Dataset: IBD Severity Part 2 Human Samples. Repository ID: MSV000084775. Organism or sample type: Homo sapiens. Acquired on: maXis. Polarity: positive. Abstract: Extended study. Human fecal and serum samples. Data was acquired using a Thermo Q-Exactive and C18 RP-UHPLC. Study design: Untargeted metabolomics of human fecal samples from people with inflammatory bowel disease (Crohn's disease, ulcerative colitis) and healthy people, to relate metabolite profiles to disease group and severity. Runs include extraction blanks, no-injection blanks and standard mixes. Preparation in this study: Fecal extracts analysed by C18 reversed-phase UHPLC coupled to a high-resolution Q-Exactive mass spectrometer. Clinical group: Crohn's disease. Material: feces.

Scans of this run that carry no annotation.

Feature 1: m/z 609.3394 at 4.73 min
180.103 999
181.106 66
182.083 57
287.143 64
288.138 60
303.171 725
304.171 101
347.159 42
479.199 50
482.232 67
484.246 63
567.156 46

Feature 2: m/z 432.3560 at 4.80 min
81.071 43
84.082 91
90.979 51
101.062 60
107.087 42
112.077 321
121.103 42
161.133 104
207.116 45
255.213 94
273.222 106
414.338 999
415.339 408
416.346 52

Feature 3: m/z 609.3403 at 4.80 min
124.076 119
138.091 92
168.105 69
179.074 61
180.103 999
181.107 181
182.080 99
303.171 681
304.177 133
317.146 58
484.240 160
485.247 63
486.257 81
606.345 58

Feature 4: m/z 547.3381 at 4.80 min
266.894 56
295.153 61
299.176 999
300.180 283
303.172 76
317.108 58
392.083 68
406.771 58
422.240 145
423.255 104
424.257 248
426.269 117
468.314 55
494.013 73

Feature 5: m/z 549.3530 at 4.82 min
299.177 930
300.184 999
301.187 242
422.246 73
424.258 263
425.268 228
426.274 173
547.328 50

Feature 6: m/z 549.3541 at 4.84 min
299.177 822
300.184 999
301.187 258
423.244 55
424.262 85
425.266 264
426.271 60

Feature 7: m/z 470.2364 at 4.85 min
175.148 42
180.102 58
273.164 101
301.156 999
302.157 156

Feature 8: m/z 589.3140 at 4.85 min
180.103 62
299.141 339
383.134 51
392.198 52
406.213 53
407.222 71
462.211 61
463.209 59
464.213 214
465.220 183
466.169 57
466.234 999
467.241 279
468.240 85

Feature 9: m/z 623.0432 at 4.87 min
289.944 49
331.955 84
351.963 53
393.972 155
413.979 98
415.975 125
455.987 120
457.984 65
475.994 180
477.991 377
540.006 999
541.007 125
558.017 320
559.013 43

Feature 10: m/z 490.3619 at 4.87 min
100.076 104
119.087 94
138.092 80
255.015 81
255.210 260
273.224 515
274.226 142
383.295 294
384.294 90
412.322 486
430.331 999
431.337 162
472.344 143
490.356 372

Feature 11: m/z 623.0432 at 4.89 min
289.946 55
331.954 91
351.959 72
393.973 187
413.979 110
415.974 118
455.990 173
457.985 76
475.995 176
477.990 360
478.989 54
540.006 999
541.010 129
558.017 342

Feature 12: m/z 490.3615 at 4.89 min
121.066 81
156.105 86
161.097 135
161.133 210
179.112 78
255.215 132
273.221 569
383.294 280
401.306 105
412.322 390
413.323 135
430.333 999
431.340 373
472.342 174

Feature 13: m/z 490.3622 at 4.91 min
121.066 77
147.118 68
161.095 76
161.134 221
255.212 206
273.223 659
274.227 115
383.295 319
384.301 82
412.322 347
413.323 96
430.333 999
431.337 284
472.342 143

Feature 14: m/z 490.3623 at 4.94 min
121.066 82
161.133 240
165.092 89
255.211 211
273.221 563
274.226 107
383.296 294
384.297 81
412.321 326
413.326 152
430.332 999
431.337 303
432.338 84
472.345 123

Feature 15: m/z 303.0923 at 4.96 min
80.051 618
83.084 339
153.019 999
154.021 366
163.036 267
177.053 637
179.037 404
180.105 568
184.952 263
194.985 221
258.923 297
303.092 244

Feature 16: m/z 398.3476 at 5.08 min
188.917 55
222.046 52
398.342 999

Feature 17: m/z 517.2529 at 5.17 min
95.050 354
133.102 235
157.101 335
161.097 234
185.097 999
197.096 270
199.112 329
237.131 283
243.103 238
245.115 510
263.143 311
283.133 292
333.186 381
351.196 288

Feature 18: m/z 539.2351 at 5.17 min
99.990 133
180.106 97
343.143 92
355.262 92
370.105 94
436.159 92
463.242 167
469.185 99
472.014 92
479.201 999
480.207 356
481.252 154
509.211 110
521.219 452

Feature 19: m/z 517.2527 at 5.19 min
95.050 447
157.102 233
159.081 225
173.097 284
177.091 253
185.097 999
186.102 313
199.112 425
237.127 301
245.120 410
249.131 371
297.151 229
351.196 280
379.190 301

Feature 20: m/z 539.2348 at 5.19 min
161.132 136
180.086 120
237.152 144
417.148 130
435.210 246
461.185 122
479.201 999
480.212 452
490.299 118
497.230 142
521.212 285
522.213 142

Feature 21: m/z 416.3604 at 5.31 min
95.085 120
114.092 209
131.089 118
145.103 147
147.119 235
159.117 232
161.133 999
213.166 120
255.213 454
256.216 153
273.222 331
274.225 118
398.345 822
399.351 216

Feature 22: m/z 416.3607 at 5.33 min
70.066 101
108.087 66
124.113 55
126.128 68
147.117 57
149.134 55
161.134 386
163.107 63
187.149 60
255.210 289
256.213 104
273.222 263
398.344 268
416.355 999

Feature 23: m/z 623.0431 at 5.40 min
289.944 54
331.955 69
393.971 190
413.977 143
415.974 120
455.988 173
457.985 50
475.994 239
477.990 418
540.007 999
541.009 133
558.018 329
559.018 51

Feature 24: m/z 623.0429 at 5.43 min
331.956 84
351.962 70
393.971 137
413.975 108
415.973 100
455.986 132
457.982 50
475.995 160
477.989 289
540.007 999
541.011 111
558.017 310

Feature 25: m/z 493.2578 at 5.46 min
80.949 95
145.101 78
161.066 65
393.207 124
411.227 158
429.230 230
447.242 531
448.246 212
465.256 999
466.256 165
467.256 148
483.260 141
484.273 68
485.261 74

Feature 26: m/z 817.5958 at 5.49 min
246.160 54
337.259 51
338.256 41
355.263 999
356.264 252
373.274 898
374.279 206
375.281 42
391.282 77
789.513 51

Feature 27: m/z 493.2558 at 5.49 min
81.070 68
105.072 83
281.118 69
312.210 60
411.227 96
417.236 98
429.229 195
431.277 64
447.244 671
448.253 156
465.254 999
466.254 290
469.243 76
483.268 120

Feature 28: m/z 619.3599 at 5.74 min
331.955 81
351.963 54
353.956 43
393.970 134
413.979 110
415.974 109
455.989 127
457.990 43
475.995 191
477.989 358
540.007 999
541.009 100
558.018 256

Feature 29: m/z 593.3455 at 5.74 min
180.103 999
181.107 127
279.130 49
303.172 284
346.837 41
470.266 43
555.258 43

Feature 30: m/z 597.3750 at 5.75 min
180.103 999
181.107 137
303.175 90
305.187 109

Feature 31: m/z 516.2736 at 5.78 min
209.965 55
212.895 53
224.079 50
395.224 118
413.234 156
414.238 54
429.236 159
431.246 269
447.238 406
449.255 149
465.255 999
466.256 246
467.268 154
483.267 67

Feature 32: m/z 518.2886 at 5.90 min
196.944 57
270.205 116
395.219 140
396.232 134
413.236 522
414.258 63
415.238 60
431.247 999
432.249 158
449.257 651
450.262 255
467.266 401
468.269 177
495.262 154

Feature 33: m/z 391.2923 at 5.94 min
107.087 200
109.103 203
133.103 220
145.102 895
147.119 217
149.133 277
159.117 301
161.134 207
199.149 389
201.164 217
213.166 273
215.181 292
309.258 999
355.264 435

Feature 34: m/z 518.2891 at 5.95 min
355.257 53
411.222 203
413.238 198
429.231 584
430.236 217
431.250 80
447.243 999
448.239 157
449.267 173
465.253 855
466.255 380
467.263 75
469.246 63
495.252 60

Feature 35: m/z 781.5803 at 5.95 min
157.087 56
245.157 51
255.176 49
309.258 298
310.262 135
337.251 183
355.264 515
356.268 294
373.275 999
374.278 278
391.286 786
392.286 267

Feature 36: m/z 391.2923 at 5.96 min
107.086 215
133.103 246
145.102 999
147.118 339
149.133 317
199.149 353
201.165 229
213.164 234
215.180 266
227.182 217
309.258 899
310.262 229
337.253 220
355.264 330

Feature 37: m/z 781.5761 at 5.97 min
245.154 54
309.260 269
337.251 207
338.271 69
355.264 829
356.267 195
373.276 999
374.279 261
391.284 569
392.290 216
693.605 59

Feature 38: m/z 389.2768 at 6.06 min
105.070 316
119.085 275
133.102 288
145.103 445
147.117 999
159.118 248
161.134 240
199.150 432
211.148 235
213.166 450
307.243 337
325.252 943
326.258 280
353.247 292

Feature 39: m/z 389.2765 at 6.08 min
105.071 240
107.086 204
119.087 253
133.102 213
145.102 663
147.119 999
148.122 214
159.118 293
197.131 187
199.149 318
211.150 205
213.166 341
307.241 259
325.253 389

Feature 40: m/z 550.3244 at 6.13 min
90.981 164
162.916 159
379.051 157
532.301 999
533.310 778

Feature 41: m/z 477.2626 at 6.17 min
395.224 134
396.237 51
413.239 279
414.247 60
416.294 41
431.248 863
432.247 190
447.257 48
449.258 999
450.260 222
451.259 44
467.268 257
468.269 55

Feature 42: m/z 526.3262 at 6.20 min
145.102 233
149.134 216
199.150 73
215.179 85
227.142 81
245.154 84
309.258 999
310.262 219
319.243 67
337.255 207
338.257 62
355.264 353
356.267 94
373.275 64

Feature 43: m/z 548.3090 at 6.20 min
136.917 198
347.065 187
431.248 201
437.262 178
471.239 201
489.210 207
499.237 192
500.231 192
505.242 261
512.278 666
517.248 181
519.257 209
530.287 999
531.294 479

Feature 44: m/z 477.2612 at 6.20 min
395.229 130
413.235 305
414.244 57
431.247 786
432.251 159
433.254 68
449.257 999
450.264 291
451.259 73
467.269 171
468.274 79

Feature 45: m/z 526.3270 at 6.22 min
145.102 317
149.134 106
161.135 69
199.152 105
201.164 96
213.165 87
215.180 114
309.259 999
310.262 307
319.243 93
337.254 152
338.260 69
355.263 233
356.267 156

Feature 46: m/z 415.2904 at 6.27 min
95.087 428
105.074 296
107.087 322
119.087 303
146.108 219
149.130 235
163.150 274
201.165 351
206.931 245
215.186 351
229.198 309
247.164 361
357.279 999
413.240 854

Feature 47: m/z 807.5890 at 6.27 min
415.282 999
416.284 272
433.292 192

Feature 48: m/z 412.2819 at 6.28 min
107.087 81
121.100 55
133.099 64
137.099 56
175.147 64
195.138 94
203.181 90
232.992 53
243.212 68
261.182 63
275.205 56
357.280 999
358.282 240
359.285 55

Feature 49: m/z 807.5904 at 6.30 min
415.283 999
416.285 237
417.287 48
433.294 169
434.299 49

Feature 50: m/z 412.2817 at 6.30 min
127.078 73
147.118 178
149.131 99
193.119 65
195.138 56
203.180 67
229.191 60
261.187 102
357.279 999
358.284 220
395.224 71

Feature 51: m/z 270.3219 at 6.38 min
102.128 69
178.934 53
184.205 53
186.223 999
187.227 119

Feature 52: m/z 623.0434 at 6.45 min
331.957 110
351.961 69
353.956 47
373.964 49
393.972 174
413.978 147
415.972 100
455.988 190
457.985 57
475.994 208
477.989 364
540.007 999
541.012 135
558.018 328

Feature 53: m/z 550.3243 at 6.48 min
339.272 46
397.266 46
514.296 82
532.305 999
533.306 349
534.311 83
548.276 81

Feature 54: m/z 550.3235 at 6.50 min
492.320 71
506.335 55
514.289 95
532.304 999
533.308 318
534.310 49
548.275 58

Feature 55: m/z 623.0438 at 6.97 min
125.993 49
331.954 92
351.961 99
393.972 180
413.976 131
415.974 134
455.987 189
457.979 58
475.994 133
477.992 327
478.993 53
540.006 999
541.010 173
558.019 353

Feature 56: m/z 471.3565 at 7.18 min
107.086 489
109.100 328
121.102 265
135.119 482
149.099 282
163.148 247
171.117 287
177.167 273
189.165 331
235.170 999
263.166 270
317.210 296
407.334 352
425.341 261

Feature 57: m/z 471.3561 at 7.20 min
119.085 276
121.102 591
123.117 501
135.117 999
145.101 266
161.133 265
175.149 471
177.164 297
189.164 892
217.160 391
235.172 603
317.212 805
407.331 309
425.345 368

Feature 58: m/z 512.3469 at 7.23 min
81.071 320
107.085 413
109.104 354
135.120 414
136.040 767
149.134 401
154.054 606
159.117 436
177.128 753
189.166 319
236.093 540
323.272 439
341.287 537
494.327 999

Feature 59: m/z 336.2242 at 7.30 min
80.050 98
81.074 61
95.087 96
108.045 506
110.059 104
121.102 65
136.042 999
137.044 310
154.048 107
164.039 63
177.783 57

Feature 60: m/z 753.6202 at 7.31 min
135.117 50
137.132 49
149.132 57
163.150 74
191.182 53
195.139 100
249.184 63
263.204 63
323.274 59
341.288 140
342.291 64
359.296 999
360.298 112
380.181 89

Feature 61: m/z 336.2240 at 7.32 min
80.049 78
92.051 43
95.087 55
108.045 320
110.062 100
136.041 999
137.041 100
318.206 93

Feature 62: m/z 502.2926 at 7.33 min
397.239 166
415.251 566
416.258 115
433.264 747
434.265 162
435.264 51
451.273 999
452.277 255
453.278 56

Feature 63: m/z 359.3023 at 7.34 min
81.071 583
93.071 735
95.086 780
107.086 978
109.102 727
119.086 213
121.102 960
123.117 359
133.100 392
135.118 999
147.116 244
149.134 331
177.128 180
275.155 243

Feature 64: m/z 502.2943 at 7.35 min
397.242 214
398.244 58
415.252 453
416.256 184
433.262 696
434.267 143
451.274 999
452.276 265
453.273 69

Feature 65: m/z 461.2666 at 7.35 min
82.945 93
135.116 118
149.098 131
165.092 96
397.246 274
398.244 95
415.254 606
416.260 76
433.261 909
434.262 268
451.274 999
452.275 152
453.277 92
458.342 80

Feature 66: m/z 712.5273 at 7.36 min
318.206 107
336.219 999
337.222 220

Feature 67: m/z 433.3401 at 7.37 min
135.121 74
145.106 92
146.107 77
147.119 228
151.079 77
159.118 86
161.133 176
173.132 120
255.211 999
256.219 264
273.222 317
274.224 161
357.273 96
397.241 89

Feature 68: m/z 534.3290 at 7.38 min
95.086 390
191.110 327
396.177 290
415.252 424
421.277 436
433.265 479
451.271 999
452.279 587
493.331 474
496.828 357
511.351 399
516.326 256
517.309 399

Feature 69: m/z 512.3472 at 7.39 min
95.086 202
121.102 314
135.118 343
136.041 183
147.117 178
149.133 247
154.050 227
177.128 369
191.145 185
236.092 277
323.275 366
341.285 577
494.326 999
495.331 375

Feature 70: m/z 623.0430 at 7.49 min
331.954 66
351.959 52
393.972 183
413.978 132
415.974 137
455.989 117
457.984 83
475.996 210
477.991 443
478.989 69
540.006 999
541.007 158
558.017 331

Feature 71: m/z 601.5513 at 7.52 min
125.097 141
135.118 150
139.113 213
153.130 176
167.144 149
177.165 158
181.160 157
195.175 147
247.243 571
248.247 144
265.254 999
266.257 215
283.264 958
284.268 171

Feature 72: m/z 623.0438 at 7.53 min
323.257 999
324.260 190

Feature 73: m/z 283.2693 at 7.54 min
69.071 994
79.056 508
81.071 829
83.086 737
91.055 278
93.071 999
95.087 981
97.065 605
97.103 430
107.086 791
109.102 441
121.102 707
135.118 489
149.133 289

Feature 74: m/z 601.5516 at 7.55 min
125.097 113
135.118 144
139.113 155
149.134 206
153.128 167
163.149 133
167.144 126
181.160 128
247.244 575
248.247 160
265.254 999
266.257 162
283.265 980
284.267 212

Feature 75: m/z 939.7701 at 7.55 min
345.238 50
357.233 42
639.489 999
640.491 423
641.494 101

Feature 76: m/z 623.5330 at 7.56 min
323.257 223
324.260 46
540.007 114
622.029 999

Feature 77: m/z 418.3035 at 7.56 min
95.086 130
110.062 141
134.024 165
136.040 903
137.060 665
152.035 264
154.050 136
232.096 140
260.127 120
321.209 402
322.212 170
339.223 999
357.233 577
358.233 144

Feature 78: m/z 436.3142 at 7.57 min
97.101 120
108.046 187
136.040 999
152.035 199
154.050 234
180.029 156
218.083 112
232.098 168
264.124 121
339.222 138
357.234 102
400.289 136
418.298 556
419.299 120

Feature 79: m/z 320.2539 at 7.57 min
81.073 441
83.087 776
111.084 347
121.104 652
135.116 999
163.148 376
165.101 335
181.162 846
254.169 429

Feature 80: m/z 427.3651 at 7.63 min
69.072 104
81.071 82
95.088 92
135.119 102
137.096 61
147.120 151
161.133 60
163.117 68
165.092 999
166.093 75
189.162 65
197.007 56
339.226 158
340.230 64

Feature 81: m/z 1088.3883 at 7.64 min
467.348 356
468.357 146
644.012 999
645.016 212
646.016 46
1020.929 43

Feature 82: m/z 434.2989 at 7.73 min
97.099 80
123.115 64
136.041 999
137.043 93
137.063 121
141.127 134
154.047 59
180.933 69
191.110 102
299.266 58
337.204 126
355.213 112
373.196 70
373.227 129

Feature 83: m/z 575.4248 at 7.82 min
310.929 999

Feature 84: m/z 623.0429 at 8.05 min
331.954 70
351.961 62
373.967 45
393.971 177
413.977 121
415.975 82
455.990 182
457.983 56
475.994 186
477.988 327
540.005 999
541.010 125
558.015 305

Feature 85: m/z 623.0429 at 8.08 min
331.959 52
351.961 57
353.956 55
393.972 173
413.979 136
415.971 168
455.987 174
475.993 175
477.989 397
540.006 999
541.013 122
558.018 312
559.022 46

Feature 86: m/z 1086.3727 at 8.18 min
362.939 42
465.338 103
644.010 999
645.016 140

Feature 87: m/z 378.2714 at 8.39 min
95.085 79
97.104 56
108.046 144
109.027 54
110.062 103
136.040 999
137.043 131
154.049 70
360.256 61
378.266 166

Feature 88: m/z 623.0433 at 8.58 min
331.961 54
351.960 74
393.973 170
413.976 122
415.974 134
455.989 152
457.978 61
475.996 168
477.990 359
540.007 999
541.011 138
558.017 299

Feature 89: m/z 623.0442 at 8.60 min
289.945 56
331.954 83
351.960 86
353.958 51
393.973 194
413.978 148
415.973 121
455.986 138
457.989 83
475.995 258
477.989 424
540.005 999
541.009 135
558.015 382

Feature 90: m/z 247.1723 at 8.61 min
124.088 999
148.087 182
165.114 112

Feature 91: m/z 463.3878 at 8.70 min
137.099 139
138.100 72
139.147 75
149.095 168
165.092 999
166.095 166
173.131 82
177.092 108
177.126 78
184.893 66
191.107 153
203.106 149
205.122 123
427.354 98
